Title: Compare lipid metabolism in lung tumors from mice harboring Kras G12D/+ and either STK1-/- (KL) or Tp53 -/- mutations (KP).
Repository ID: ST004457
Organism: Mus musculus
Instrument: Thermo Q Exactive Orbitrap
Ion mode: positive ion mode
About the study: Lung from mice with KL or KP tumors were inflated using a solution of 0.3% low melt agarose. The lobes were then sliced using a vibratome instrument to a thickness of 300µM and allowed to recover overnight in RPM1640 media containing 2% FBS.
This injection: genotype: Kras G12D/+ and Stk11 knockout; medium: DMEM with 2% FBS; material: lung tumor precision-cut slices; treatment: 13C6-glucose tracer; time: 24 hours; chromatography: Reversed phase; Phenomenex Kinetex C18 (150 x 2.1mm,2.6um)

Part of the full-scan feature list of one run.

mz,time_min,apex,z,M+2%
738.661,12.00,1.2e6,-,-
755.600,12.00,9.7e5,-,-
792.564,12.00,9.4e5,-,-
1554.146,12.01,4.8e6,1,-
1572.101,12.01,1.6e6,-,-
731.542,12.01,1.4e6,-,-
825.642,12.01,1.3e6,-,-
756.603,12.01,1.1e6,-,-
1510.071,12.01,1.1e6,-,-
712.528,12.02,2.5e6,1,-
757.607,12.02,1.7e6,-,-
1506.051,12.02,1.5e6,1,98
794.594,12.02,1.4e6,-,-
760.614,12.02,1.1e6,-,-
859.653,12.02,9.5e5,-,-
711.556,12.02,9.3e5,-,-
790.558,12.03,7.0e6,1,-
1550.107,12.03,4.2e6,1,81
704.523,12.03,3.5e6,1,-
650.512,12.03,2.7e6,1,-
1574.111,12.03,2.6e6,1,-
1408.112,12.03,2.3e6,1,-
928.833,12.03,2.3e6,1,-
861.611,12.03,2.3e6,1,-
823.635,12.03,2.1e6,-,-
1577.125,12.03,2.1e6,1,-
1557.157,12.03,2.1e6,1,-
625.519,12.03,2.0e6,1,-
1512.098,12.03,1.8e6,1,-
868.642,12.03,1.2e6,-,-
788.520,12.03,1.2e6,-,-
858.601,12.04,5.3e6,-,-
1462.123,12.04,4.2e6,1,-
754.537,12.04,3.0e6,-,-
1432.113,12.04,2.7e6,1,-
1532.066,12.04,1.9e6,1,53
1456.075,12.04,1.6e6,1,-
700.528,12.04,1.2e6,-,-
813.547,12.04,1.2e6,-,-
896.770,12.04,9.5e5,-,-
1477.139,12.04,9.6e6,-,-
820.738,12.04,3.5e6,1,-
750.544,12.04,2.7e6,-,-
738.541,12.04,2.3e6,-,-
522.597,12.04,2.1e6,-,-
736.528,12.04,2.0e6,-,-
780.590,12.04,2.0e6,1,-
1411.130,12.04,1.8e6,-,-
836.543,12.04,1.5e6,-,-
1534.162,12.04,1.4e6,1,-
728.609,12.04,1.3e6,-,-
897.774,12.04,1.0e6,-,-
745.548,12.05,8.7e6,-,-
1458.089,12.05,3.9e6,1,87
920.770,12.05,3.4e6,1,-
846.754,12.05,2.3e6,1,-
1440.043,12.05,1.8e6,1,-
601.519,12.05,1.8e6,-,-
995.790,12.05,1.6e6,-,-
994.786,12.05,1.5e6,-,-
816.494,12.05,1.2e6,-,-
1434.126,12.06,9.5e6,1,-
1464.138,12.06,4.6e6,1,-
714.619,12.06,4.4e6,1,-
859.604,12.06,2.9e6,1,-
1522.119,12.06,2.7e6,1,-
1392.078,12.06,2.5e6,1,-
774.543,12.06,1.9e6,-,-
1598.151,12.06,1.9e6,-,-
730.615,12.06,1.8e6,-,-
1536.135,12.06,1.2e6,1,-
1406.059,12.06,1.2e6,1,-
789.601,12.07,1.1e7,-,-
1505.167,12.07,4.5e6,1,-
1574.151,12.07,4.3e6,1,64
1548.138,12.07,4.0e6,1,52
740.556,12.07,3.8e6,1,-
837.610,12.07,3.5e6,1,-
799.635,12.07,2.0e6,-,-
795.622,12.07,1.9e6,-,-
807.636,12.07,1.7e6,-,-
533.493,12.07,1.4e6,-,-
812.558,12.07,1.4e6,-,-
729.613,12.07,1.3e6,-,-
1426.119,12.08,3.7e6,1,-
768.589,12.08,3.6e6,1,-
1580.143,12.08,2.8e6,1,-
775.595,12.08,2.1e6,-,-
797.628,12.08,1.6e6,-,-
1408.074,12.09,7.2e6,1,54
1480.130,12.09,5.5e6,1,45
1465.174,12.09,4.7e6,1,79
1476.097,12.09,4.4e6,1,-
1460.162,12.09,1.4e6,-,-
707.577,12.09,1.3e6,-,-
1535.204,12.09,1.2e6,-,-
1533.198,12.09,1.1e6,-,-
1466.116,12.10,9.8e6,1,-
756.550,12.10,9.5e6,1,-
1461.165,12.10,2.4e6,1,103
1440.099,12.10,1.8e6,1,76
1428.128,12.10,1.4e6,-,-
1512.278,12.13,1.2e6,1,-
676.528,12.14,4.5e6,1,-
1508.173,12.14,1.2e6,-,-
767.679,12.15,4.6e6,-,-
1413.096,12.15,1.2e6,-,-
1480.073,12.16,1.1e6,-,-
743.542,12.17,2.4e6,-,-
1514.096,12.17,2.1e6,-,-
1514.182,12.17,2.0e6,-,-
1511.171,12.17,2.0e6,-,-
799.594,12.17,1.9e6,-,-
607.509,12.17,1.6e6,-,-
1509.167,12.17,1.5e6,-,-
1540.196,12.17,1.4e6,1,-
1496.048,12.17,6.2e6,1,-
1558.157,12.17,2.2e6,1,-
1438.121,12.17,1.8e6,1,-
1517.197,12.17,1.5e6,-,-
770.509,12.17,1.3e6,-,-
794.626,12.18,3.8e6,-,-
695.531,12.18,3.2e6,1,-
797.636,12.18,1.3e6,-,-
772.584,12.19,9.8e6,1,13
704.558,12.19,8.5e6,1,-
692.522,12.19,6.7e6,1,-
1490.091,12.19,4.3e6,1,-
1515.099,12.19,3.0e6,-,-
754.537,12.20,3.4e6,1,-
1560.170,12.20,3.3e6,1,66
1515.190,12.20,2.4e6,1,-
836.607,12.20,1.7e6,-,-
816.589,12.21,6.8e6,1,-
1516.110,12.21,5.1e6,-,-
1534.156,12.21,3.3e6,1,-
1440.137,12.21,2.9e6,1,-
747.513,12.21,1.7e6,-,-
807.638,12.21,1.6e6,-,-
1576.165,12.21,1.2e6,1,-
1492.110,12.22,9.3e6,-,-
669.334,12.22,7.9e6,1,-
583.509,12.22,5.3e6,1,-
1434.090,12.22,3.5e6,1,-
1550.151,12.22,3.0e6,1,-
1518.118,12.22,2.2e6,-,-
837.610,12.22,1.6e6,1,-
1506.089,12.22,1.6e6,1,-
1456.073,12.22,1.5e6,1,-
1536.171,12.23,9.0e6,1,43
757.622,12.23,4.9e6,1,18
1498.060,12.23,3.8e6,1,-
553.568,12.23,2.3e6,-,-
1513.214,12.23,1.8e6,1,-
1543.214,12.23,1.6e6,-,-
753.553,12.24,1.0e7,1,-
1508.106,12.24,7.6e6,1,-
1424.048,12.24,7.4e6,1,-
1517.222,12.24,1.4e6,1,-
1512.174,12.24,4.3e6,1,-
746.510,12.24,2.7e6,-,-
571.579,12.24,2.1e6,-,-
1451.064,12.25,1.1e7,-,-
1552.168,12.25,9.0e6,1,-
1466.156,12.25,1.9e6,1,-
1436.101,12.25,1.5e6,-,-
1426.060,12.26,4.1e6,1,-
785.668,12.26,2.1e6,1,-
1515.218,12.26,1.8e6,1,-
784.665,12.26,1.3e6,-,-
779.648,12.27,9.0e6,1,32
770.617,12.27,7.7e6,-,-
1492.134,12.27,4.9e6,-,-
1501.174,12.27,4.7e6,-,-
787.675,12.27,2.9e6,-,-
1519.230,12.27,1.8e6,-,-
1567.151,12.27,1.3e6,-,-
769.613,12.28,7.0e6,-,-
1533.201,12.28,5.4e6,1,107
1442.059,12.28,3.8e6,-,-
1534.120,12.28,3.7e6,1,-
789.681,12.28,3.1e6,1,54
546.524,12.28,1.0e6,-,-
1463.114,12.29,6.7e6,1,24
1452.070,12.29,6.4e6,1,35
783.662,12.29,2.1e6,-,-
822.601,12.29,1.6e6,-,-
585.513,12.29,1.2e6,-,-
577.495,12.29,9.1e5,-,-
1478.116,12.30,6.5e6,1,56
747.599,12.30,4.1e6,-,-
1578.182,12.30,2.5e6,1,-
1566.147,12.30,1.1e6,-,-
1570.178,12.31,1.1e7,1,-
1444.072,12.31,4.5e6,1,45
585.524,12.31,3.8e6,1,-
785.578,12.31,3.1e6,-,-
1443.062,12.31,2.9e6,-,-
1428.075,12.31,2.5e6,-,-
1455.091,12.31,1.9e6,-,-
